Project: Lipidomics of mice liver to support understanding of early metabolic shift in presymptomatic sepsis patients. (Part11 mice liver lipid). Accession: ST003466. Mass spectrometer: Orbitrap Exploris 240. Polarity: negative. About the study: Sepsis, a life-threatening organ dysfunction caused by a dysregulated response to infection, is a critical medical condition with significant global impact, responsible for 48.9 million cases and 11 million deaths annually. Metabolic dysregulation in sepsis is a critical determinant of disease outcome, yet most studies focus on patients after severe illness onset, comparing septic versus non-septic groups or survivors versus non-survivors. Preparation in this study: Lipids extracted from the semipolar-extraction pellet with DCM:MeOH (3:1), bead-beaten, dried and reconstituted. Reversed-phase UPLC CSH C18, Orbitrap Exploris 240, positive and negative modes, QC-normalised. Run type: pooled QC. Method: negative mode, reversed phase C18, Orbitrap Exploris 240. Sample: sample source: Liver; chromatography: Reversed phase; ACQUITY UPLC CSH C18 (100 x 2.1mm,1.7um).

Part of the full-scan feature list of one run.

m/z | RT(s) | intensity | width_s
861.086 | 198 | 2.2e5 | 3
712.071 | 198 | 1.8e5 | 3
256.955 | 199 | 9.3e5 | 26
210.950 | 199 | 9.3e5 | 26
299.002 | 199 | 3.8e5 | 32
731.066 | 199 | 2.6e5 | 3
219.845 | 199 | 2.3e5 | 9
641.107 | 200 | 4.2e5 | 4
732.066 | 200 | 2.0e5 | 3
221.842 | 200 | 1.8e5 | 9
937.086 | 200 | 1.7e5 | 3
733.064 | 200 | 1.5e5 | 3
346.018 | 200 | 1.5e5 | 24
341.049 | 200 | 3.6e5 | 24
697.108 | 200 | 3.6e5 | 4
757.075 | 200 | 3.4e5 | 4
787.064 | 200 | 2.9e5 | 3
717.104 | 200 | 2.8e5 | 3
671.098 | 200 | 2.0e5 | 3
494.245 | 200 | 1.8e5 | 10
681.079 | 201 | 9.4e5 | 3
785.090 | 201 | 2.5e5 | 7
875.139 | 204 | 1.6e5 | 4
640.036 | 205 | 4.4e5 | 3
630.007 | 205 | 3.9e5 | 3
744.048 | 205 | 1.2e6 | 4
734.019 | 206 | 7.0e5 | 5
754.076 | 206 | 5.6e5 | 4
593.120 | 206 | 4.0e5 | 5
645.131 | 206 | 3.7e5 | 3
297.047 | 206 | 3.6e5 | 5
373.045 | 206 | 3.2e5 | 4
699.049 | 206 | 1.5e5 | 3
567.088 | 207 | 1.4e6 | 4
202.079 | 207 | 1.3e6 | 5
657.137 | 207 | 9.6e5 | 4
795.088 | 207 | 2.7e5 | 4
759.005 | 207 | 2.6e5 | 3
203.087 | 207 | 2.6e5 | 4
589.069 | 207 | 2.5e5 | 3
1276.189 | 207 | 2.4e5 | 3
777.083 | 207 | 2.4e5 | 3
701.027 | 207 | 2.2e5 | 3
769.031 | 207 | 2.1e5 | 4
639.127 | 207 | 1.8e5 | 4
683.134 | 207 | 1.7e5 | 3
756.053 | 207 | 1.5e6 | 3
711.069 | 207 | 6.9e5 | 5
595.100 | 207 | 5.4e5 | 4
641.106 | 207 | 4.7e5 | 4
596.101 | 207 | 3.9e5 | 3
699.104 | 207 | 3.3e5 | 5
709.095 | 207 | 2.3e5 | 3
631.077 | 207 | 1.8e5 | 4
729.995 | 207 | 1.7e5 | 4
670.117 | 207 | 1.6e5 | 5
875.138 | 209 | 1.5e5 | 4
785.090 | 210 | 6.3e5 | 4
741.063 | 211 | 1.0e6 | 3
671.099 | 211 | 5.9e5 | 4
707.076 | 211 | 3.3e5 | 4
759.986 | 211 | 1.9e5 | 3
761.984 | 211 | 1.6e5 | 3
760.987 | 211 | 1.6e5 | 3
727.124 | 214 | 4.5e5 | 9
700.002 | 214 | 3.6e5 | 4
653.080 | 214 | 3.4e5 | 4
689.974 | 214 | 3.1e5 | 4
695.130 | 214 | 1.8e5 | 4
746.047 | 214 | 1.5e5 | 5
935.105 | 215 | 1.7e5 | 5
593.117 | 217 | 2.6e5 | 4
640.036 | 217 | 2.4e5 | 4
630.007 | 217 | 2.3e5 | 4
787.088 | 218 | 2.4e5 | 5
771.146 | 223 | 6.7e5 | 9
851.122 | 223 | 6.1e5 | 8
521.082 | 223 | 6.0e5 | 3
1425.259 | 223 | 7.8e5 | 5
867.128 | 223 | 5.9e5 | 10
823.063 | 223 | 5.8e5 | 8
373.045 | 223 | 5.2e5 | 6
201.071 | 224 | 1.3e6 | 4
709.169 | 224 | 1.2e6 | 5
754.178 | 224 | 1.2e6 | 5
507.121 | 224 | 1.2e6 | 5
1420.264 | 224 | 1.2e6 | 6
299.044 | 224 | 1.1e6 | 5
784.097 | 224 | 1.0e6 | 3
829.058 | 224 | 8.7e5 | 5
826.061 | 224 | 6.5e5 | 5
773.069 | 224 | 6.4e5 | 6
431.104 | 224 | 4.9e5 | 5
227.493 | 224 | 4.8e5 | 6
843.147 | 224 | 4.8e5 | 11
844.060 | 224 | 3.5e5 | 6
828.096 | 225 | 1.1e6 | 10
1456.239 | 225 | 9.7e5 | 6
849.123 | 225 | 9.1e5 | 8
764.156 | 225 | 7.6e5 | 5
227.496 | 225 | 6.6e5 | 5
433.102 | 225 | 6.3e5 | 4
391.092 | 225 | 6.0e5 | 5
857.058 | 225 | 4.9e5 | 5
855.054 | 225 | 4.8e5 | 5
825.062 | 225 | 4.4e5 | 6
847.011 | 225 | 4.3e5 | 6
461.116 | 225 | 3.8e5 | 8
746.167 | 225 | 1.4e6 | 6
445.085 | 225 | 1.1e6 | 5
783.097 | 225 | 1.1e6 | 6
813.103 | 225 | 8.0e5 | 5
812.101 | 225 | 7.6e5 | 6
827.061 | 225 | 7.6e5 | 5
763.157 | 225 | 6.7e5 | 5
786.095 | 225 | 6.0e5 | 5
655.159 | 225 | 5.6e5 | 7
773.143 | 225 | 5.5e5 | 10
446.085 | 225 | 5.5e5 | 3
565.109 | 226 | 1.3e6 | 4
323.885 | 226 | 3.7e5 | 5
829.099 | 226 | 5.9e5 | 11
830.096 | 226 | 5.8e5 | 10
868.129 | 226 | 3.8e5 | 5
649.127 | 227 | 3.2e5 | 3
868.049 | 227 | 3.2e5 | 7
844.149 | 227 | 2.3e5 | 5
775.143 | 227 | 1.7e5 | 5
645.130 | 228 | 1.1e6 | 3
754.076 | 228 | 4.5e5 | 3
846.011 | 228 | 2.7e5 | 9
717.126 | 228 | 2.4e5 | 3
871.047 | 228 | 2.0e5 | 3
672.150 | 228 | 1.8e5 | 3
744.047 | 228 | 4.6e5 | 3
734.019 | 229 | 1.7e5 | 7
816.071 | 229 | 1.4e5 | 3
833.042 | 230 | 2.0e5 | 10
844.013 | 230 | 1.8e5 | 8
774.039 | 232 | 8.3e5 | 4
722.130 | 232 | 3.6e5 | 3
784.068 | 232 | 6.4e5 | 4
723.125 | 232 | 4.9e5 | 3
748.145 | 232 | 4.1e5 | 4
785.089 | 233 | 6.7e5 | 5
787.089 | 234 | 3.3e5 | 5
841.502 | 234 | 2.7e5 | 4
721.148 | 236 | 2.2e5 | 4
831.094 | 236 | 1.0e6 | 5
783.113 | 237 | 2.3e5 | 8
444.106 | 240 | 1.8e5 | 5
671.097 | 240 | 3.5e5 | 3
412.192 | 240 | 1.9e5 | 5
495.221 | 240 | 1.7e5 | 5
641.107 | 241 | 1.1e6 | 3
505.051 | 241 | 7.0e5 | 3
744.135 | 241 | 4.4e5 | 4
685.151 | 241 | 4.4e5 | 4
849.112 | 241 | 4.1e5 | 5
711.147 | 241 | 2.2e5 | 4
993.381 | 241 | 2.1e5 | 3
743.139 | 241 | 1.5e5 | 3
731.066 | 242 | 1.4e6 | 4
748.147 | 242 | 1.4e6 | 4
784.069 | 242 | 1.0e6 | 5
667.141 | 242 | 4.5e5 | 3
965.080 | 242 | 2.6e5 | 5
774.039 | 242 | 1.2e6 | 4
346.018 | 242 | 1.5e5 | 52
817.502 | 243 | 1.3e6 | 5
655.159 | 245 | 1.0e6 | 8
256.955 | 245 | 7.2e5 | 53
903.152 | 245 | 4.0e5 | 5
922.077 | 245 | 1.6e5 | 4
828.095 | 245 | 1.1e6 | 4
604.462 | 245 | 5.3e5 | 5
299.002 | 245 | 3.2e5 | 37
841.073 | 245 | 2.0e5 | 4
868.049 | 245 | 1.7e5 | 5
771.145 | 245 | 1.6e5 | 3
808.037 | 246 | 1.1e6 | 5
431.033 | 246 | 1.1e6 | 3
803.141 | 246 | 9.2e5 | 4
812.032 | 246 | 6.1e5 | 5
521.082 | 246 | 5.9e5 | 5
719.149 | 246 | 4.3e5 | 5
493.242 | 246 | 3.9e5 | 53
593.122 | 246 | 3.7e5 | 5
764.550 | 246 | 1.6e5 | 5
831.044 | 246 | 1.5e5 | 5
297.047 | 247 | 7.5e5 | 6
461.116 | 247 | 4.1e5 | 5
721.149 | 247 | 3.6e5 | 3
669.119 | 247 | 2.8e5 | 5
867.128 | 247 | 1.8e5 | 5
224.028 | 247 | 1.7e5 | 5
781.094 | 247 | 1.8e5 | 5
773.141 | 247 | 1.7e5 | 6
745.117 | 248 | 5.1e5 | 4
815.080 | 248 | 4.2e5 | 4
667.194 | 248 | 2.5e5 | 3
859.108 | 248 | 1.8e5 | 11
783.162 | 248 | 1.7e5 | 5
772.132 | 248 | 1.6e5 | 4
655.068 | 248 | 1.6e5 | 4
755.168 | 248 | 1.5e5 | 5
836.004 | 248 | 1.4e5 | 4
748.052 | 249 | 1.1e6 | 5
758.080 | 249 | 9.5e5 | 4
711.161 | 249 | 8.1e5 | 5
519.104 | 249 | 5.6e5 | 5
753.208 | 249 | 2.8e5 | 5
768.108 | 249 | 2.7e5 | 4
738.022 | 249 | 2.6e5 | 5
645.131 | 249 | 2.3e5 | 15
1271.339 | 249 | 2.1e5 | 4
1292.263 | 249 | 1.8e5 | 4
706.110 | 249 | 1.8e5 | 3
740.021 | 249 | 3.3e5 | 5
789.139 | 249 | 3.0e5 | 5
745.049 | 249 | 2.3e5 | 12
803.104 | 250 | 9.7e5 | 5
746.047 | 250 | 2.6e5 | 12
731.066 | 250 | 2.6e5 | 4
736.016 | 251 | 2.0e5 | 12
785.144 | 251 | 1.7e5 | 3
734.019 | 251 | 1.6e5 | 14
808.037 | 255 | 4.8e5 | 5
819.067 | 255 | 4.0e5 | 6
803.142 | 255 | 3.2e5 | 5
811.035 | 255 | 3.1e5 | 5
821.065 | 255 | 2.7e5 | 5
828.095 | 255 | 1.9e5 | 5
793.502 | 255 | 1.9e5 | 5
341.049 | 256 | 3.3e5 | 35
681.114 | 257 | 1.8e5 | 5
815.082 | 257 | 6.5e5 | 5
834.005 | 257 | 1.7e5 | 4
785.089 | 259 | 3.1e5 | 10
867.517 | 259 | 1.7e5 | 6
924.038 | 260 | 9.7e5 | 7
574.451 | 260 | 4.6e5 | 5
934.066 | 260 | 2.7e5 | 7
965.081 | 260 | 2.2e5 | 6
793.141 | 260 | 2.0e5 | 8
956.096 | 260 | 1.8e5 | 5
941.088 | 260 | 1.8e5 | 5
235.926 | 260 | 1.5e5 | 39
849.111 | 261 | 4.8e5 | 5
675.097 | 261 | 4.7e5 | 9
731.066 | 261 | 4.6e5 | 5
732.067 | 261 | 3.8e5 | 5
938.089 | 261 | 3.0e5 | 7
891.076 | 261 | 2.0e5 | 7
889.024 | 261 | 2.8e5 | 7
507.121 | 261 | 2.3e5 | 9
811.177 | 261 | 2.0e5 | 4
909.973 | 261 | 1.6e5 | 5
783.111 | 261 | 1.6e5 | 7
871.008 | 262 | 5.6e5 | 7
869.010 | 262 | 4.8e5 | 7
905.980 | 262 | 4.4e5 | 7
461.116 | 262 | 4.2e5 | 9
919.166 | 262 | 2.8e5 | 8
966.080 | 262 | 2.3e5 | 7
203.082 | 262 | 2.0e5 | 8
939.013 | 262 | 2.0e5 | 5
930.055 | 262 | 1.9e5 | 7
957.095 | 262 | 1.5e5 | 5
877.116 | 263 | 1.1e6 | 6
903.979 | 263 | 3.8e5 | 7
787.147 | 263 | 2.3e5 | 7
718.105 | 263 | 2.2e5 | 10
788.145 | 263 | 2.0e5 | 4
889.071 | 263 | 1.6e5 | 6
815.139 | 263 | 1.6e5 | 5
789.144 | 263 | 1.5e6 | 7
674.098 | 263 | 1.1e6 | 9
860.066 | 263 | 3.8e5 | 5
879.042 | 263 | 3.3e5 | 7
955.097 | 263 | 2.3e5 | 6
655.087 | 263 | 2.0e5 | 6
744.051 | 263 | 2.0e5 | 8
857.129 | 263 | 1.9e5 | 5
976.022 | 263 | 1.8e5 | 7
965.991 | 263 | 1.7e5 | 7
974.021 | 263 | 1.7e5 | 7
887.026 | 263 | 1.7e5 | 7
872.065 | 263 | 1.6e5 | 6
850.037 | 264 | 5.1e5 | 8
203.087 | 264 | 4.6e5 | 8
779.115 | 264 | 4.1e5 | 8
653.088 | 264 | 3.2e5 | 5
719.148 | 264 | 3.1e5 | 7
203.074 | 264 | 2.3e5 | 8
888.021 | 264 | 1.9e5 | 7
201.071 | 264 | 1.7e5 | 9
769.502 | 265 | 7.9e5 | 4
875.144 | 265 | 4.4e5 | 6
297.047 | 265 | 3.9e5 | 5
717.105 | 265 | 3.4e5 | 8
797.126 | 265 | 3.3e5 | 9
654.090 | 265 | 2.7e5 | 4
372.901 | 265 | 2.4e5 | 57
299.027 | 265 | 2.3e5 | 4
824.145 | 265 | 1.9e5 | 9
339.200 | 265 | 1.8e5 | 11
829.095 | 265 | 1.7e5 | 5
676.096 | 265 | 1.7e5 | 9
297.153 | 265 | 1.7e5 | 7
719.104 | 265 | 1.6e5 | 8
715.126 | 265 | 1.4e5 | 6
739.012 | 265 | 4.3e5 | 5
876.145 | 265 | 4.2e5 | 4
567.088 | 265 | 2.3e5 | 3
1338.267 | 265 | 2.2e5 | 4
780.044 | 265 | 1.9e5 | 6
373.045 | 265 | 1.8e5 | 6
754.007 | 265 | 1.5e5 | 4
1098.202 | 266 | 1.5e6 | 4
1097.201 | 266 | 1.3e6 | 4
769.148 | 266 | 7.9e5 | 6
1025.162 | 266 | 6.7e5 | 4
683.135 | 266 | 6.0e5 | 5
739.053 | 266 | 4.6e5 | 4
684.136 | 266 | 4.5e5 | 5
824.004 | 266 | 4.5e5 | 6
788.075 | 266 | 4.5e5 | 6
1115.212 | 266 | 4.5e5 | 3
753.964 | 266 | 4.4e5 | 6
729.025 | 266 | 4.2e5 | 5
521.082 | 266 | 4.1e5 | 5
718.995 | 266 | 3.9e5 | 6
757.959 | 266 | 3.4e5 | 6
738.012 | 266 | 3.3e5 | 5
736.013 | 266 | 2.9e5 | 5
771.109 | 266 | 2.9e5 | 6
733.017 | 266 | 2.1e5 | 5
834.034 | 266 | 2.1e5 | 4
458.861 | 266 | 1.9e5 | 5
565.091 | 266 | 1.9e5 | 4
788.998 | 266 | 1.7e5 | 3
248.900 | 266 | 1.7e5 | 11
823.083 | 266 | 1.7e5 | 5
371.066 | 266 | 1.6e5 | 6
935.112 | 266 | 1.4e5 | 3
767.988 | 267 | 9.5e5 | 6
953.122 | 267 | 9.0e5 | 5
722.050 | 267 | 8.0e5 | 5
784.050 | 267 | 7.6e5 | 5
805.076 | 267 | 7.5e5 | 4
798.099 | 267 | 3.1e5 | 4
737.013 | 267 | 3.1e5 | 6
813.974 | 267 | 3.0e5 | 6
654.302 | 267 | 3.0e5 | 5
817.970 | 267 | 1.8e5 | 5
800.103 | 267 | 1.7e5 | 5
786.998 | 267 | 1.6e5 | 7
695.130 | 269 | 9.7e5 | 5
618.477 | 269 | 4.7e5 | 5
803.143 | 269 | 1.5e5 | 5
564.344 | 269 | 5.4e5 | 5
346.177 | 269 | 1.5e5 | 4
210.950 | 272 | 7.5e5 | 53
789.144 | 273 | 5.6e5 | 5
221.025 | 273 | 3.9e5 | 16
519.103 | 274 | 3.7e5 | 8
725.122 | 276 | 6.5e5 | 8
744.047 | 276 | 2.2e5 | 7
848.058 | 277 | 7.2e5 | 5
858.087 | 277 | 6.0e5 | 5
669.120 | 277 | 5.3e5 | 7
579.070 | 277 | 4.9e5 | 7
795.147 | 277 | 2.2e5 | 7
671.122 | 277 | 2.1e5 | 6
822.166 | 277 | 1.8e5 | 7
341.049 | 278 | 3.1e5 | 14
618.477 | 278 | 1.6e5 | 6
219.845 | 278 | 2.5e5 | 14
221.842 | 279 | 1.6e5 | 13
207.837 | 279 | 1.5e5 | 15
205.840 | 279 | 1.5e5 | 34
249.978 | 279 | 1.5e5 | 7
695.130 | 280 | 5.3e5 | 3
881.518 | 280 | 1.6e5 | 4
906.064 | 282 | 2.0e5 | 3
918.032 | 282 | 1.9e5 | 3
791.143 | 282 | 4.3e5 | 3
904.116 | 283 | 9.1e5 | 10
888.120 | 283 | 7.2e5 | 7
941.147 | 283 | 6.0e5 | 11
871.183 | 283 | 5.6e5 | 8
743.139 | 283 | 5.3e5 | 5
925.140 | 283 | 5.3e5 | 10
783.188 | 284 | 9.5e5 | 5
857.116 | 284 | 8.0e5 | 7
227.493 | 284 | 6.1e5 | 6
850.084 | 284 | 4.2e5 | 7
203.074 | 284 | 1.2e6 | 6
923.142 | 284 | 1.1e6 | 9
